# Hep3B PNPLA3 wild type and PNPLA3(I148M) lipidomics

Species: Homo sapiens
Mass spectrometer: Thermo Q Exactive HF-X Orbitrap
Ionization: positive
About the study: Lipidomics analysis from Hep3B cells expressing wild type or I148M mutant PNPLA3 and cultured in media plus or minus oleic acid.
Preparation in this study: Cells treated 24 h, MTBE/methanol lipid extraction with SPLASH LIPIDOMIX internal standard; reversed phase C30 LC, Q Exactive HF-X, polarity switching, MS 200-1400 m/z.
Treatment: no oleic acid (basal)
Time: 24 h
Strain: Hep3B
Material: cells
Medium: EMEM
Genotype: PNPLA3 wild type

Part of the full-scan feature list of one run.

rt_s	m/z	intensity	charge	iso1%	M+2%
1278	369.351	2.1e8	1	30	4
1278	1211.140	2.5e7	1	95	44
1278	1807.694	1.2e7	1	151	91
1279	982.879	2.0e7	-	-	-
1279	692.634	1.3e7	1	55	15
1280	944.864	6.3e7	1	70	27
1280	983.878	2.1e7	-	-	-
1281	866.817	7.5e7	-	-	-
1281	956.864	2.6e7	1	76	-
1281	868.824	1.5e7	-	-	-
1282	918.848	3.0e8	1	64	23
1282	923.803	1.5e7	1	56	20
1282	718.648	8.7e6	1	62	17
1284	892.833	4.1e8	1	63	20
1284	897.788	2.3e7	1	67	21
1284	948.858	1.1e7	1	68	17
1287	871.772	1.1e7	1	62	19
1287	1008.895	1.1e7	1	80	-
1288	866.817	2.0e8	1	61	20
1289	1291.203	1.1e7	1	96	44
1290	1381.250	1.1e7	1	103	54
1290	749.620	8.1e6	1	62	18
1291	744.665	1.6e8	1	57	17
1291	369.351	1.4e8	1	31	4
1291	984.892	2.3e7	1	79	40
1291	1471.296	2.3e7	1	119	63
1292	958.879	3.0e8	1	71	27
1292	702.622	1.9e7	-	-	-
1292	963.835	9.7e6	1	85	23
1293	1659.495	8.8e6	1	123	66
1293	659.597	8.1e6	1	47	-
1293	988.889	1.3e7	1	65	22
1294	932.864	8.3e8	1	67	23
1294	937.819	2.9e7	1	59	20
1294	1847.694	1.3e7	1	135	91
1295	685.624	1.8e7	-	-	-
1295	681.650	1.4e7	-	-	-
1296	633.581	2.0e7	1	46	11
1296	1821.679	2.0e7	1	114	83
1297	906.848	9.9e8	1	64	22
1297	911.803	3.0e7	1	64	21
1297	605.550	1.6e7	1	43	-
1298	1795.662	2.8e7	1	136	84
1298	962.873	1.6e7	1	61	17
1298	927.777	8.0e6	1	62	25
1299	701.618	4.2e7	-	-	-
1299	577.519	8.2e6	1	36	-
1300	1769.646	2.0e7	1	130	92
1300	686.627	8.9e6	-	-	-
1301	880.832	7.8e8	1	61	20
1301	579.534	2.7e7	1	40	7
1301	885.788	2.6e7	1	62	18
1301	607.565	2.2e7	1	45	9
1301	1743.631	1.5e7	1	126	69
1301	936.858	1.2e7	1	67	25
1301	1538.475	1.2e7	1	98	61
1302	1990.970	7.6e6	1	137	108
1303	1333.321	1.6e8	1	92	47
1303	675.677	9.6e7	1	47	12
1303	1332.315	1.8e7	-	-	-
1303	1026.995	1.6e7	1	78	29
1303	972.895	1.4e7	1	69	29
1304	1326.278	2.2e8	1	95	48
1304	1983.925	2.1e7	1	140	90
1305	369.351	1.1e9	1	30	4
1305	1976.880	3.5e7	1	132	93
1305	1019.951	1.9e7	1	75	32
1305	1325.271	1.7e7	-	-	-
1305	243.211	1.3e7	1	20	-
1305	257.226	1.1e7	1	22	-
1305	287.273	8.8e6	1	25	-
1306	1319.234	2.4e8	1	102	51
1306	668.633	1.2e8	1	49	12
1306	1969.834	2.9e7	1	150	-
1307	946.879	3.8e7	1	67	23
1308	694.649	8.1e6	1	56	18
1309	920.863	5.0e7	1	64	23
1309	1943.819	7.9e6	1	139	-
1309	1293.218	4.5e7	1	95	48
1310	1917.804	1.2e7	1	158	-
1311	642.618	3.0e7	1	53	13
1312	1267.203	1.6e8	1	95	45
1312	1891.788	8.6e7	1	148	108
1312	1250.176	2.0e7	1	111	45
1312	383.367	1.9e7	1	29	6
1312	1307.234	1.3e7	1	89	44
1313	746.682	4.9e7	1	61	18
1313	1371.266	1.1e7	1	117	47
1314	894.848	1.9e7	1	71	23
1316	986.911	2.4e8	1	72	27
1316	991.865	9.5e6	1	78	24
1316	687.629	8.2e6	1	37	-
1317	960.895	5.7e8	1	69	24
1317	965.850	2.4e7	1	63	22
1317	1016.920	1.1e7	1	73	27
1318	661.612	8.2e6	1	52	9
1319	876.801	9.6e6	1	49	-
1319	902.816	8.4e6	1	67	-
1320	934.879	3.2e8	1	65	22
1320	1012.925	1.1e7	1	76	-
1320	682.654	8.6e6	1	33	8
1321	772.696	1.9e7	1	60	19
1323	939.835	1.5e7	1	71	25
1323	798.712	7.9e6	1	67	21
1325	908.864	1.7e8	1	66	21
1325	913.819	9.1e6	1	67	27
1327	1000.927	2.3e7	1	79	30
1329	974.911	6.7e7	1	72	26
1335	369.351	1.3e8	1	30	4
1335	1375.297	5.8e7	1	104	57
1335	948.895	3.7e7	1	68	24
1335	696.665	2.8e7	1	55	14
1338	1014.942	8.9e7	1	79	32
1338	922.879	1.6e7	1	67	24
1340	988.927	2.6e8	1	72	27
1340	993.882	1.3e7	1	70	22
1342	774.712	9.6e6	1	62	19
1343	369.351	1.9e8	1	29	4
1343	1323.266	5.6e7	1	105	50
1343	1975.882	1.7e7	1	140	102
1343	670.650	1.0e7	1	50	10
1348	962.911	3.6e8	1	68	24
1348	967.867	2.2e7	1	65	21
1348	1018.937	1.2e7	1	66	26
1350	936.896	1.6e8	1	66	22
1350	941.851	1.1e7	1	64	23
1358	1002.943	1.4e7	1	78	-
1360	976.927	3.3e7	1	71	26
1361	1042.975	8.2e6	1	72	30
1363	920.901	8.9e6	1	64	26
1364	950.912	1.6e7	1	66	23
1366	369.352	3.6e7	1	29	4
1366	1431.360	1.6e7	1	111	62
1366	724.697	8.1e6	1	57	18
1372	1016.958	4.5e7	1	76	30
1375	990.943	1.3e8	1	70	26
1375	995.898	9.5e6	1	71	23
1377	369.351	9.8e6	1	31	5
1379	964.927	7.8e7	1	66	23
1401	369.352	5.3e7	1	29	4
1401	1487.423	3.1e7	1	114	64
1401	752.728	1.4e7	1	61	17
1404	1018.974	1.2e7	1	73	29
1411	992.958	1.2e7	1	69	24
1441	369.351	1.2e7	1	29	4
1460	369.352	8.5e6	1	29	5
